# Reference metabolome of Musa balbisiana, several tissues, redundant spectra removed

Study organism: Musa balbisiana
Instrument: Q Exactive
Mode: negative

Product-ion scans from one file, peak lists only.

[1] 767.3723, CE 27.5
	59.0126(21)
	61.9872(55)
	71.0127(18)
	73.0282(4)
	85.0284(5)
	87.0077(3)
	89.0234(14)
	96.9592(3)
	97.0286(4)
	101.0235(13)
	111.0807(10)
	113.0235(7)
	119.0340(4)
	125.0236(5)
	133.0287(2)
	143.0342(3)
	161.0449(3)
	169.1230(5)
	173.0459(3)
	179.0556(4)
	197.1181(45)
	198.1210(3)
	211.1337(8)
	225.1495(4)
	235.0824(4)
	257.0833(4)
	263.2022(3)
	291.1971(14)
	309.2078(100)
	310.2116(10)
	397.1359(30)
	398.1381(3)
	415.1465(43)
	416.1483(4)
	670.1774(3)
	707.3484(6)

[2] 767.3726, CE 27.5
	59.0127(9)
	61.9872(100)
	71.0127(7)
	89.0234(6)
	97.0285(3)
	101.0235(5)
	113.0235(2)
	171.1021(3)
	197.1178(3)
	257.0824(2)
	291.1974(10)
	309.2077(37)
	310.2112(4)
	397.1358(16)
	415.1467(15)
	707.3516(3)

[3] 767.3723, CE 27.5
	60.9919(17)
	87.0077(2)
	88.0029(3)
	88.9870(100)
	89.0233(14)

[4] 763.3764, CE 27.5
	87.0077(100)
	88.0030(7)
	397.1354(3)

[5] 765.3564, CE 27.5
	60.9919(17)
	87.0077(3)
	88.0030(4)
	88.9870(100)
	89.0234(18)

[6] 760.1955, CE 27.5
	61.9871(100)
	117.0336(2)
	145.0288(6)
	697.2004(2)

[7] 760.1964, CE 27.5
	61.9872(100)
	145.0289(3)

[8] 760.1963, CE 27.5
	61.9872(100)
	117.0338(2)
	145.0289(7)
	697.1998(2)

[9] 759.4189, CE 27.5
	59.0126(7)
	61.9871(5)
	71.0127(3)
	97.0284(2)
	101.0234(2)
	111.0808(2)
	113.0236(2)
	127.1120(3)
	171.1022(100)
	172.1053(5)
	197.1183(12)
	209.1185(4)
	211.1337(3)
	235.0826(4)
	253.0934(11)
	291.1974(20)
	295.2270(3)
	309.2077(42)
	310.2105(4)
	407.1918(5)
	545.2999(3)

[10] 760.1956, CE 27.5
	61.9872(100)
	117.0337(6)
	145.0289(16)
	697.2001(6)

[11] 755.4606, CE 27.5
	59.0126(12)
	71.0128(3)
	87.0077(11)
	88.0030(3)
	89.0235(2)
	101.0236(2)
	181.1230(4)
	199.1338(100)
	200.1371(7)
	235.0821(5)
	253.0934(17)
	277.2178(96)
	278.2217(9)
	435.2240(3)
	459.3480(5)

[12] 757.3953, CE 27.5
	61.9871(8)
	62.9286(7)
	69.9491(14)
	69.9533(18)
	71.0127(12)
	78.9582(7)
	88.9872(15)
	207.1023(14)
	225.1132(37)
	255.2344(8)
	277.2179(68)
	661.5716(8)
	721.4178(25)
	722.4186(7)
	757.3963(100)

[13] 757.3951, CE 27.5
	59.0125(15)
	61.9871(23)
	63.9856(3)
	69.9490(18)
	71.0127(9)
	78.9173(4)
	78.9580(11)
	89.0238(3)
	101.0236(3)
	228.7578(4)
	272.0234(3)
	277.2171(4)
	448.7849(3)
	482.0883(4)
	517.2372(4)
	721.4179(39)
	722.4203(5)
	757.3942(100)

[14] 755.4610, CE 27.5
	59.0127(11)
	71.0126(3)
	169.1230(2)
	181.1229(9)
	199.1338(100)
	200.1376(7)
	253.0933(22)
	277.2180(72)
	278.2211(7)
	459.3494(14)
	460.3527(3)

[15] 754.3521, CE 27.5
	61.9871(100)

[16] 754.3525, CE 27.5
	61.9871(100)

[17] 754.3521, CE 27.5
	61.9872(100)
	96.9592(3)

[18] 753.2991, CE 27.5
	67.0177(4)
	71.0127(3)
	93.0336(29)
	111.0443(5)
	117.0337(2)
	134.0366(18)
	137.0237(5)
	155.0344(4)
	173.0451(100)
	174.0485(3)
	191.0558(11)
	193.0504(15)
	367.1039(38)
	368.1073(4)

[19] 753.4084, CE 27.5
	57.0332(3)
	59.0126(10)
	68.9971(2)
	71.0126(8)
	73.0281(3)
	85.0283(3)
	87.0078(6)
	89.0234(5)
	97.0651(6)
	101.0235(7)
	113.0235(4)
	123.0807(4)
	125.0964(33)
	151.1126(4)
	153.0917(9)
	155.1072(28)
	161.0447(2)
	165.0916(8)
	167.1070(2)
	171.1019(3)
	183.1024(14)
	185.1180(27)
	187.0972(5)
	195.1022(6)
	207.1029(4)
	213.1133(66)
	214.1172(5)
	253.0936(9)
	277.2178(64)
	278.2206(7)
	309.2068(2)
	431.1934(2)
	449.2038(7)
	709.4186(11)
	710.4267(2)
	753.4080(100)

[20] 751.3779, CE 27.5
	59.0127(31)
	61.9872(80)
	71.0127(32)
	71.0490(2)
	73.0284(4)
	83.0128(3)
	85.0283(6)
	87.0078(5)
	89.0234(23)
	97.0284(4)
	101.0234(19)
	113.0236(10)
	119.0344(6)
	125.0238(8)
	143.0342(3)
	161.0453(4)
	173.0448(2)
	179.0556(5)
	209.1180(3)
	231.2113(2)
	235.0823(7)
	235.1705(34)
	236.1741(2)
	275.2021(43)
	276.2054(5)
	287.0778(2)
	293.2130(100)
	294.2163(10)
	305.0878(2)
	397.1360(78)
	398.1400(6)
	415.1467(43)
	416.1487(4)
	491.2054(3)
	633.3149(2)
	691.3544(5)

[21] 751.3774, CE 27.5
	59.0126(15)
	61.9872(30)
	71.0127(15)
	73.0282(2)
	85.0282(3)
	87.0077(2)
	89.0234(10)
	101.0235(10)
	113.0235(4)
	119.0342(3)
	125.0239(3)
	179.0558(2)
	195.1387(9)
	223.1343(5)
	235.0832(3)
	275.2025(3)
	293.2129(100)
	294.2160(10)
	397.1359(27)
	398.1393(4)
	415.1462(31)
	416.1495(3)
	691.3564(5)

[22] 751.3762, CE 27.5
	72.9920(3)
	75.0076(100)
	277.2178(3)
	397.1359(8)
	415.1464(2)

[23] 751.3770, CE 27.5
	72.9920(3)
	75.0076(100)
	277.2179(3)
	397.1360(7)

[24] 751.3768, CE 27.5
	57.0334(4)
	59.0126(33)
	61.9872(27)
	70.0260(7)
	71.0127(28)
	73.0284(4)
	83.0130(3)
	85.0286(5)
	87.0078(5)
	89.0234(19)
	96.9594(4)
	97.0285(4)
	101.0236(19)
	113.0235(11)
	113.0964(10)
	119.0344(4)
	125.0240(7)
	143.0344(3)
	161.0451(4)
	171.1024(5)
	179.0561(4)
	183.1389(4)
	195.1390(4)
	209.1187(4)
	235.0829(8)
	235.1712(2)
	253.0946(3)
	275.2015(7)
	287.0775(3)
	293.2130(100)
	294.2157(10)
	397.1359(80)
	398.1399(5)
	415.1466(37)
	416.1499(2)
	691.3578(8)

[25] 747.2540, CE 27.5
	59.0126(100)
	455.1738(3)
	473.1835(5)
	496.1398(2)
	512.1337(10)
	513.1380(2)
	526.1508(11)
	527.1540(4)
	569.1700(2)
	601.1942(3)
	613.1943(2)
	614.2031(62)
	615.2060(17)
	646.1942(6)
	647.1967(2)
	687.2305(5)
	747.2539(56)

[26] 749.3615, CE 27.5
	59.0127(22)
	61.9872(60)
	69.0333(2)
	71.0127(21)
	73.0285(2)
	83.0128(2)
	85.0285(4)
	87.0077(3)
	89.0234(13)
	95.0128(2)
	97.0287(3)
	101.0234(13)
	113.0236(7)
	119.0344(3)
	121.1014(8)
	125.0237(5)
	125.0964(5)
	143.0346(2)
	161.0450(3)
	171.1024(3)
	179.0553(3)
	185.1182(15)
	197.1185(4)
	207.1020(2)
	209.1179(7)
	211.1340(3)
	235.0824(4)
	291.1973(100)
	292.2010(11)
	397.1357(46)
	398.1398(3)
	415.1466(27)
	416.1506(2)
	689.3400(14)
	690.3427(3)

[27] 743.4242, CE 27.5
	59.0126(7)
	71.0127(3)
	101.0234(2)
	171.1021(100)
	172.1054(5)
	195.1387(3)
	223.1338(2)
	235.0821(5)
	253.0933(10)
	275.2021(6)
	293.2130(42)
	294.2162(6)
	407.1935(5)

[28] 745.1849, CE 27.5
	59.0126(2)
	60.9919(18)
	88.9870(100)
	145.0288(3)
	151.0031(2)

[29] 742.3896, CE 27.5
	61.9872(100)
	201.1131(5)
	209.1182(10)
	210.1215(3)
	277.2179(6)
	278.2212(4)

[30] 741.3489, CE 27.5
	59.0126(7)
	61.9871(14)
	71.0126(5)
	73.0285(2)
	78.9579(4)
	85.0282(3)
	89.0233(3)
	93.0333(3)
	96.9592(2)
	101.0237(3)
	113.0233(2)
	134.0362(3)
	152.0713(2)
	160.0161(5)
	171.1022(3)
	173.0450(4)
	175.0407(7)
	191.0553(3)
	193.0513(3)
	207.1023(4)
	209.1183(100)
	210.1223(7)
	225.1135(2)
	227.1290(29)
	235.0815(3)
	253.0929(7)
	277.2178(4)
	445.2107(12)
	505.2552(5)
	637.3243(3)
	655.3373(2)
	673.3428(3)
	741.3500(32)

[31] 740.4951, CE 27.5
	61.9872(100)
	680.5074(4)
	740.4951(2)

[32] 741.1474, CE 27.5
	61.9872(3)
	77.0385(2)
	121.0287(100)
	122.0317(4)
	165.0189(70)
	166.0224(3)
	181.0657(2)
	209.1181(5)
	210.1214(3)
	357.0625(9)
	741.1489(6)

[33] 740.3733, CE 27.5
	61.9872(100)
	277.2172(3)

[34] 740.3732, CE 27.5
	61.9872(100)

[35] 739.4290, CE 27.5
	59.0126(6)
	61.9871(3)
	69.0334(4)
	71.0127(7)
	78.9579(2)
	85.0283(2)
	89.0232(3)
	101.0233(3)
	113.0234(2)
	125.0965(2)
	151.1121(2)
	152.9954(2)
	161.0963(3)
	169.1226(2)
	171.1023(9)
	179.1072(6)
	197.1181(72)
	198.1214(4)
	201.1138(4)
	207.1023(3)
	223.0982(2)
	225.1127(6)
	241.1083(3)
	253.0934(3)
	277.2176(8)
	279.2336(33)
	280.2350(3)
	477.1980(2)
	739.4284(100)

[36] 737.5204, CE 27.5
	59.0126(19)
	81.0335(6)
	83.0491(16)
	224.1766(3)
	225.1609(15)
	451.3300(9)
	659.4871(2)
	677.4982(100)
	678.5013(23)

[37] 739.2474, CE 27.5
	59.0126(100)
	71.0127(39)
	73.0284(43)
	83.0128(14)
	85.0285(4)
	89.0234(9)
	101.0235(43)
	113.0236(16)
	119.0343(5)
	131.0344(4)
	143.0343(5)
	149.0450(9)
	161.0450(15)
	203.0564(2)
	221.0667(5)

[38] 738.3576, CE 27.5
	61.9872(100)

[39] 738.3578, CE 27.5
	61.9872(100)

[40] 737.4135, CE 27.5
	59.0126(6)
	69.0334(4)
	71.0128(6)
	73.0284(1)
	85.0284(1)
	87.0077(1)
	89.0234(3)
	101.0236(4)
	113.0236(2)
	125.0960(2)
	151.1121(3)
	161.0967(4)
	169.1230(4)
	179.1073(8)
	197.1181(48)
	198.1217(3)
	223.0975(1)
	241.1080(2)
	253.0936(3)
	277.2178(64)
	278.2213(6)
	737.4133(100)
